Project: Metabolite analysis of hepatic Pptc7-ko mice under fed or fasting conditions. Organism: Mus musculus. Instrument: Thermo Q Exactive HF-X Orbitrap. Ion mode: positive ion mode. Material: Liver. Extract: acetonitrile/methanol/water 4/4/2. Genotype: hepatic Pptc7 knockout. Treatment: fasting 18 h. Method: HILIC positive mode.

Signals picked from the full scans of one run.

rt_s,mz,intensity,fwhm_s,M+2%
647,74.097,3.0e6,9,-
647,212.100,5.5e5,3,-
647,554.077,3.9e5,3,-
647,182.031,3.5e5,13,-
648,126.022,3.1e6,18,-
648,144.982,9.0e5,7,-
648,104.993,6.8e5,5,-
648,620.098,5.6e5,4,-
648,177.039,5.1e5,3,-
648,370.097,4.2e5,3,-
648,288.289,5.8e5,63,-
648,140.002,4.8e5,7,-
648,240.095,4.7e5,2,-
648,146.981,3.7e5,11,-
649,233.113,2.1e6,6,-
649,218.113,9.8e5,4,-
649,147.089,8.0e5,3,-
649,86.060,7.9e5,6,-
649,261.126,7.6e5,11,-
649,128.082,7.1e5,4,-
649,79.990,6.9e5,6,-
649,97.029,2.5e6,2,-
649,130.061,1.9e6,3,-
649,318.559,1.8e6,5,-
649,317.818,1.3e6,3,-
649,474.145,5.9e5,5,-
649,316.539,4.8e5,7,-
649,241.107,3.9e5,6,-
649,315.807,3.6e5,7,-
650,348.201,3.6e6,6,-
650,163.071,2.7e6,4,-
650,85.029,1.3e6,4,-
650,319.586,9.9e5,5,-
650,316.805,9.8e5,3,-
650,259.117,5.9e5,4,-
650,305.134,3.8e5,2,-
650,261.101,3.4e5,3,-
651,347.155,2.3e6,3,-
651,381.158,1.3e6,9,-
651,105.074,6.1e5,3,-
651,146.045,5.0e5,4,-
651,260.095,4.8e5,10,-
651,307.032,4.1e5,3,-
651,292.982,3.6e5,4,-
651,380.154,2.0e6,15,-
651,809.010,1.8e6,3,-
651,426.991,1.8e6,5,-
651,332.156,8.8e5,3,-
651,699.114,7.5e5,3,-
651,611.026,7.0e5,6,-
651,309.129,6.9e5,10,-
651,567.061,6.7e5,3,-
651,292.121,6.3e5,5,-
651,576.072,5.5e5,5,-
651,172.060,5.4e5,5,-
651,345.174,3.5e5,4,-
652,97.029,3.1e6,3,-
652,331.186,1.9e6,5,-
652,642.093,1.1e6,3,-
652,80.050,8.8e5,5,-
652,87.056,5.4e5,7,-
652,116.034,4.2e5,6,-
652,480.040,3.5e5,4,-
652,552.062,2.6e6,4,-
652,131.034,7.3e5,4,-
652,270.064,4.7e5,4,-
653,187.107,4.2e6,6,-
653,144.102,2.2e6,8,-
653,149.057,1.6e6,5,-
653,189.087,1.2e6,6,-
653,125.071,1.1e6,7,-
653,247.128,8.3e5,5,-
653,147.619,4.3e5,5,-
653,672.103,3.8e5,4,-
653,164.055,3.7e5,7,-
653,227.033,3.6e5,6,-
653,192.024,3.4e5,5,-
653,175.082,4.2e6,4,-
653,88.040,1.5e6,3,-
653,810.505,7.1e5,5,-
653,249.108,5.8e5,5,-
653,333.061,4.6e5,5,-
653,226.037,4.5e5,4,-
653,700.097,3.5e5,4,-
654,394.152,1.2e6,10,-
654,260.160,9.9e5,4,-
654,328.138,7.6e5,4,-
654,315.129,6.2e5,5,-
654,272.079,5.6e5,4,-
654,304.161,5.0e5,4,-
654,148.504,4.3e5,2,-
654,117.066,4.3e6,11,-
654,542.068,1.4e6,5,-
654,90.055,1.2e6,2,-
654,76.076,9.4e5,4,-
654,172.071,7.4e5,4,-
654,99.056,7.1e5,4,-
654,189.123,6.0e5,4,-
654,256.092,5.8e5,4,-
654,524.057,5.6e5,4,-
654,74.024,4.4e5,7,-
654,428.036,4.0e5,4,-
655,686.097,3.8e6,4,7
655,212.095,3.2e6,9,-
655,88.040,2.4e6,3,-
655,234.087,2.1e6,5,-
655,154.134,1.4e6,4,-
655,291.154,9.3e5,5,-
655,332.561,8.7e5,5,-
655,564.050,7.2e5,3,-
655,374.129,7.2e5,4,-
655,130.086,6.4e5,4,-
655,109.076,5.3e5,10,-
655,171.089,4.3e5,8,-
655,120.048,3.6e5,14,-
655,106.086,2.6e6,11,-
655,138.058,8.4e5,12,-
655,257.089,7.6e5,4,-
655,305.127,4.7e5,5,-
655,168.076,4.5e5,11,-
656,88.076,3.1e6,3,-
656,90.055,1.3e6,5,-
656,76.076,1.3e6,5,-
656,110.071,1.2e6,3,-
657,148.097,1.3e6,10,-
657,134.081,1.0e6,10,-
657,260.053,7.6e5,5,-
657,132.065,7.1e5,12,-
657,248.112,5.9e5,4,-
657,303.163,4.8e5,5,-
657,145.061,4.4e5,4,-
657,320.170,3.6e5,3,-
657,74.097,2.5e6,5,-
657,298.096,1.8e6,4,-
657,559.157,1.4e6,5,-
657,284.125,9.3e5,5,-
657,288.253,8.3e5,12,-
657,347.156,6.4e5,4,-
658,160.108,1.3e6,4,-
658,758.568,5.3e5,11,-
658,130.086,1.4e6,6,-
658,349.665,1.1e6,3,-
658,346.485,1.0e6,3,-
658,137.059,6.6e5,7,-
658,351.059,6.4e5,4,-
658,392.148,4.8e5,5,-
658,755.098,4.6e5,5,-
658,177.088,3.8e5,7,-
658,119.035,3.5e5,3,-
658,250.092,3.4e5,6,-
659,247.093,4.2e6,5,-
659,717.114,2.4e6,5,6
659,348.491,1.6e6,4,-
659,347.644,1.3e6,5,-
659,131.081,9.6e5,3,-
659,386.026,7.3e5,5,-
659,97.029,5.4e5,4,-
659,345.070,4.1e5,4,-
659,560.160,3.5e5,5,-
659,219.097,4.0e6,5,-
659,234.133,3.9e6,6,-
659,266.088,2.3e6,7,-
659,335.073,8.2e5,5,-
659,323.144,5.7e5,5,-
660,243.145,2.5e6,3,-
660,203.102,1.5e6,5,-
660,401.213,9.6e5,11,-
660,289.150,7.4e5,3,-
660,258.109,6.3e5,6,-
660,689.064,4.7e5,6,-
660,351.096,4.5e5,4,-
660,364.065,3.9e5,5,-
661,74.097,3.1e6,7,-
661,157.061,2.7e6,6,-
661,164.091,1.9e6,5,-
661,262.128,1.2e6,6,-
661,231.068,7.3e5,5,-
661,95.061,7.0e5,11,-
661,230.247,6.2e5,13,-
661,120.081,4.4e5,35,-
661,392.033,3.6e5,7,-
661,245.124,3.6e5,3,-
661,100.087,3.4e6,5,-
661,106.086,2.8e6,7,-
661,178.107,9.1e5,15,-
661,157.074,6.5e5,4,-
661,448.029,3.7e5,3,-
661,112.087,3.5e5,5,-
662,88.076,4.0e6,7,-
662,90.092,5.9e5,23,-
662,81.045,5.0e5,60,-
662,189.123,4.9e5,6,-
662,196.096,4.4e5,5,-
662,150.058,3.7e5,4,-
662,722.508,3.7e5,5,-
662,133.032,3.5e5,5,-
662,152.070,3.5e5,5,-
662,111.055,3.0e6,5,-
662,131.081,2.4e6,6,-
662,144.982,1.3e6,3,-
662,112.051,1.1e6,2,-
662,108.056,6.8e5,5,-
662,460.268,6.0e5,5,-
662,146.980,5.2e5,3,-
663,347.180,2.3e6,5,-
663,306.129,1.7e6,5,-
663,708.510,1.1e6,3,-
663,263.160,9.5e5,5,-
663,504.024,8.9e5,2,-
663,345.105,8.3e5,4,-
663,186.087,6.7e5,3,-
663,266.123,6.4e5,5,-
663,213.123,5.4e5,14,-
663,468.019,3.4e5,4,-
663,347.155,1.5e6,3,-
663,332.145,1.2e6,3,-
663,422.122,7.4e5,3,-
664,631.148,3.1e6,3,-
664,126.022,2.8e6,3,-
664,112.051,2.7e6,3,-
664,824.521,1.7e6,4,16
664,162.210,1.1e6,3,-
664,653.130,7.7e5,3,-
664,346.040,6.2e5,3,-
664,324.128,5.6e5,5,-
664,319.113,4.5e5,3,-
664,334.582,4.1e5,2,-
664,161.944,3.7e5,3,-
664,332.206,2.6e6,6,-
664,346.185,2.3e6,7,-
664,240.053,1.7e6,3,-
664,346.258,1.2e6,6,-
664,538.083,1.1e6,3,-
664,367.065,6.8e5,10,-
664,330.191,6.4e5,6,-
664,490.139,5.6e5,6,-
664,260.112,5.1e5,3,-
665,184.058,3.5e6,6,-
665,117.074,1.8e6,6,-
665,146.069,8.0e5,6,-
665,216.063,5.0e5,4,-
666,162.582,8.2e5,5,-
666,752.499,5.2e5,6,-
666,99.044,3.4e5,4,-
666,113.071,4.1e6,5,-
666,163.073,2.7e6,6,-
666,70.066,2.7e6,5,-
666,200.103,1.0e6,5,-
666,161.572,9.2e5,5,-
666,115.087,6.4e5,6,-
666,114.055,6.2e5,5,-
666,145.062,4.7e5,5,-
667,361.091,1.1e6,3,-
667,145.049,1.0e6,6,-
667,214.058,9.9e5,3,-
667,177.100,8.4e5,4,-
667,206.040,8.2e5,3,-
667,186.095,7.6e5,5,-
667,72.045,6.2e5,5,-
667,882.151,5.6e5,3,-
667,133.097,4.2e5,5,-
667,412.163,2.9e6,6,-
667,376.196,1.2e6,7,-
667,241.049,7.5e5,6,-
667,369.060,3.7e5,9,-
668,303.154,1.5e6,5,-
668,335.686,1.1e6,5,-
668,332.694,1.0e6,5,-
668,276.119,6.1e5,5,-
668,559.094,4.8e5,4,-
668,382.152,4.4e5,6,-
668,191.066,8.1e5,6,-
668,369.006,6.3e5,4,-
668,257.101,3.8e5,5,-
669,76.076,3.8e6,12,-
669,347.024,3.7e6,4,-
669,205.082,3.6e6,4,-
669,444.031,1.7e6,3,-
669,100.087,1.6e6,5,-
669,810.146,1.2e6,3,-
669,590.088,8.1e5,3,-
669,693.042,4.4e5,3,-
669,316.247,4.0e5,3,-
670,671.060,3.1e6,3,7
670,173.092,2.9e6,4,-
670,130.050,2.0e6,3,-
670,82.066,1.5e6,2,-
670,342.069,1.4e6,3,-
670,250.110,1.3e6,4,-
670,708.511,7.7e5,5,-
670,460.268,5.2e5,4,-
670,666.104,4.4e5,3,-
670,213.015,4.4e5,3,-
670,242.115,3.8e5,2,-
670,146.081,3.6e5,4,-
670,227.066,3.5e5,5,-
670,84.045,7.2e5,5,-
670,198.089,4.7e5,3,-
670,260.149,4.7e5,4,-
671,82.066,2.8e6,2,-
671,128.071,2.4e6,4,-
671,189.087,1.9e6,5,-
671,134.081,1.0e6,4,-
671,80.050,9.3e5,5,-
671,307.131,7.2e5,3,-
671,116.107,6.0e5,8,-
671,244.094,6.0e5,3,-
671,141.102,4.9e5,4,-
671,780.531,2.2e6,4,15
671,119.083,1.2e6,3,-
671,144.982,8.4e5,4,-
671,729.044,8.2e5,3,-
671,69.034,6.4e5,5,-
671,927.056,5.2e5,2,-
671,905.075,4.5e5,3,-
671,117.773,3.6e5,3,-
671,146.980,3.4e5,5,-
672,581.041,1.0e6,3,-
672,297.048,1.0e6,4,-
672,176.128,9.4e5,5,-
672,290.159,8.8e5,5,-
672,133.061,8.2e5,4,-
672,752.071,7.8e5,3,-
672,742.109,5.5e5,3,-
672,271.165,3.7e5,3,-
672,244.129,3.6e5,9,-
672,562.154,3.4e5,4,-
673,603.023,2.8e6,3,-
673,422.035,2.0e6,3,-
673,625.004,4.1e5,2,-
674,855.065,4.0e6,4,-
674,877.045,9.7e5,3,-
674,175.108,8.3e5,6,-
674,240.089,7.0e5,9,-
674,491.032,6.9e5,4,-
674,507.010,6.8e5,3,-
674,339.069,5.1e5,4,-
674,465.992,4.8e5,3,-
674,472.000,4.5e5,3,-
675,506.013,3.4e5,5,-
675,139.018,3.4e5,6,-
676,102.092,4.2e6,8,-
676,103.039,3.9e6,8,-
676,184.094,2.6e6,5,-
676,162.619,1.9e6,7,-
676,161.608,1.9e6,7,-
676,654.060,1.9e6,4,-
676,162.006,7.2e5,5,-
677,776.082,1.6e6,4,-
677,162.150,1.1e6,10,-
677,85.029,9.3e5,11,-
677,798.063,3.7e5,2,-
677,164.112,3.7e5,8,-
677,371.036,1.6e6,3,-
677,521.067,9.5e5,3,-
677,697.100,6.9e5,3,-
677,543.050,5.0e5,3,-
677,262.103,4.6e5,5,-
678,162.246,4.2e6,6,-
678,98.984,3.9e6,4,-
678,192.050,2.9e6,4,-
678,345.034,1.5e6,3,-
678,190.047,5.4e5,2,-
678,622.031,5.2e5,4,-
678,161.064,4.5e5,2,-
678,293.020,3.6e5,3,-
679,195.003,2.1e6,4,-
679,214.047,3.7e5,3,-
679,388.998,3.5e5,3,-
679,216.984,5.9e5,3,-
679,768.079,5.8e5,3,-
679,171.076,3.6e5,8,-
680,147.076,2.7e6,6,-
680,87.044,2.3e6,2,-
680,247.093,1.2e6,4,-
680,114.091,1.2e6,7,-
680,284.053,1.0e6,6,-
680,302.063,9.7e5,4,-
680,304.175,7.3e5,5,-
680,160.097,1.3e6,3,-
680,348.165,1.2e6,3,-
680,282.100,1.1e6,3,-
680,119.090,7.0e5,5,-
680,159.077,4.8e5,4,-
680,69.034,4.1e5,3,-
680,643.091,3.6e5,3,-
680,344.133,3.4e5,3,-
681,87.044,4.2e6,2,-
681,110.071,3.6e6,3,-
681,348.201,3.4e6,3,-
681,444.031,2.2e6,4,-
681,606.084,2.2e6,4,-
681,88.076,2.1e6,9,-
681,128.071,1.1e6,3,-
681,186.087,3.9e5,2,-
681,238.045,2.6e6,5,-
681,100.087,2.0e6,3,-
681,198.052,1.5e6,4,-
681,364.196,1.4e6,4,-
681,148.097,6.7e5,5,-
